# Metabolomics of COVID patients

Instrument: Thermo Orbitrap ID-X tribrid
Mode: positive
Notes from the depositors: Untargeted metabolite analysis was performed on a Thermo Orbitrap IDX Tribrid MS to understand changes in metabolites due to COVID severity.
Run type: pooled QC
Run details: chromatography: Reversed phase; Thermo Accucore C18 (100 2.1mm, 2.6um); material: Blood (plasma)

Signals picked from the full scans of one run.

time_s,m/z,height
214,231.1704,3.2e5
214,331.0538,1.6e5
215,821.8864,9.6e5
215,430.4207,7.6e5
215,298.1146,3.1e5
216,235.0994,6.5e5
216,293.1078,6.3e5
216,227.1027,2.9e5
216,136.0758,2.6e5
216,430.9225,2.1e5
217,179.0703,4.4e5
217,211.0714,2.6e5
217,240.0786,2.2e5
217,137.0598,1.5e5
217,151.0614,1.6e6
217,283.1038,4.9e5
217,120.0445,4.4e5
217,195.0764,4.2e5
218,173.0688,5.6e5
219,157.0836,5.3e5
219,380.1485,1.5e5
220,116.9861,1.8e6
220,219.0541,3.8e5
220,144.1020,3.1e5
220,326.1461,2.8e5
220,206.0850,1.7e5
220,269.0592,9.4e5
220,106.9639,2.0e5
221,167.0564,3.9e5
221,334.1862,2.6e5
221,228.0326,1.9e5
221,235.1039,1.7e5
221,207.0876,1.6e5
221,293.1141,2.0e5
221,145.0431,1.7e5
221,247.1289,1.6e5
222,293.1077,7.2e5
222,176.0740,4.0e5
222,337.0148,1.7e5
223,146.1176,1.8e6
223,86.0967,8.4e5
223,235.0981,6.0e5
223,192.0325,1.9e5
224,293.0885,7.0e5
224,294.2065,2.2e5
224,158.0812,1.7e5
224,102.0551,1.7e6
225,338.0524,1.7e5
225,72.0810,1.7e5
225,160.0605,1.1e6
225,302.1964,2.4e5
225,201.0734,2.1e5
225,235.1051,1.6e5
225,208.1332,1.5e5
226,235.0852,5.1e5
226,107.0493,3.7e5
226,358.1796,1.9e5
226,234.0974,1.5e5
227,242.0999,1.6e5
228,111.0442,4.0e5
229,276.1807,1.4e6
229,274.1188,1.5e5
229,224.1157,1.1e6
229,279.0753,4.4e5
229,166.1227,4.0e5
229,176.0741,2.8e5
229,240.1807,1.8e5
229,243.0654,1.6e5
230,311.1240,9.9e5
230,227.0057,8.1e5
230,258.0241,6.6e5
230,148.1121,5.0e5
230,413.5708,4.6e5
230,184.5277,2.4e5
230,260.0431,2.0e5
230,177.0917,1.6e5
230,89.0599,2.9e5
230,131.0856,2.3e5
230,133.0861,2.0e5
230,396.0431,1.5e5
231,247.0578,1.7e5
232,209.1021,7.6e5
232,137.0459,1.7e5
232,191.0915,1.6e5
232,344.0141,3.9e5
233,98.9844,8.1e5
233,220.9955,5.9e5
233,187.0453,2.0e5
233,275.0803,2.0e5
233,221.0334,7.8e5
233,281.1134,6.3e5
233,321.0858,3.8e5
233,171.0629,3.7e5
233,217.9982,1.6e5
233,234.0797,1.5e5
234,218.1289,4.6e5
234,222.9911,2.6e5
234,233.0335,2.0e5
234,531.1820,1.5e5
234,204.0262,3.4e5
234,225.0576,1.7e5
235,247.1289,8.9e5
235,224.1646,7.6e5
235,112.0507,4.9e5
235,84.0810,4.3e5
235,279.1341,3.0e5
235,154.0611,1.8e6
235,286.1036,9.3e5
235,293.0884,7.1e5
235,334.1861,6.7e5
235,347.0127,5.9e5
235,256.0751,2.0e5
235,293.0799,1.9e5
235,322.0964,1.6e5
236,194.1176,2.7e5
237,157.0835,1.8e6
237,359.0072,1.5e5
237,290.1601,5.9e5
237,293.1076,5.7e5
237,214.1187,3.3e5
237,235.1016,2.5e5
237,127.0867,1.9e5
238,219.0541,9.3e5
238,214.0897,2.8e5
238,302.1963,3.0e5
238,191.0816,2.2e5
238,153.0677,1.7e5
239,236.0231,1.9e6
239,174.0526,1.6e6
239,110.0602,1.3e6
239,248.0952,1.1e6
239,88.0395,3.3e5
239,88.0759,3.2e5
239,497.0727,2.5e5
239,223.1078,2.1e5
239,108.0446,6.5e5
239,235.0854,5.5e5
239,197.1285,4.4e5
239,293.0843,3.4e5
239,253.9958,2.0e5
239,412.1173,1.6e5
240,245.0632,4.7e5
240,308.1705,2.9e5
241,201.0435,4.4e5
241,176.0740,8.7e5
242,293.1072,5.8e5
242,134.9588,5.5e5
242,235.0865,4.9e5
242,162.9914,1.9e5
242,166.0261,1.4e6
242,127.0347,1.6e5
243,148.9758,1.5e5
244,242.0676,4.6e5
244,224.1281,2.2e5
244,74.0603,1.7e5
245,293.0904,6.6e5
245,235.0854,6.2e5
245,84.0446,6.1e5
245,235.0829,2.8e5
245,453.1614,2.1e5
245,305.0868,2.0e5
245,98.9844,7.5e5
245,481.1322,2.9e5
246,121.0285,1.2e6
246,196.0605,3.0e5
246,160.1333,1.1e6
246,296.1493,6.9e5
246,142.1227,2.2e5
246,293.1163,1.9e5
246,235.1060,1.7e5
248,304.1756,6.9e5
248,380.0953,1.7e5
249,176.0740,9.5e5
249,219.0877,5.1e5
249,235.0996,6.4e5
249,264.6281,2.3e5
249,235.1042,1.6e5
249,177.0917,1.5e5
250,196.0968,2.3e5
250,243.1829,1.8e5
250,247.1288,1.5e5
251,237.1234,2.4e5
251,113.0599,2.3e5
251,104.9483,1.9e5
251,276.1808,6.6e5
251,144.9921,3.1e5
251,214.0897,2.4e5
251,257.0745,1.8e5
251,121.0285,1.7e5
252,98.9844,7.2e5
252,70.9807,2.4e5
252,238.1439,3.5e5
252,136.9542,2.8e5
252,131.0856,2.4e5
253,244.1544,1.3e6
253,293.1081,7.1e5
254,246.1701,5.0e5
254,172.1286,6.1e5
254,169.0472,1.8e5
255,231.1705,2.7e5
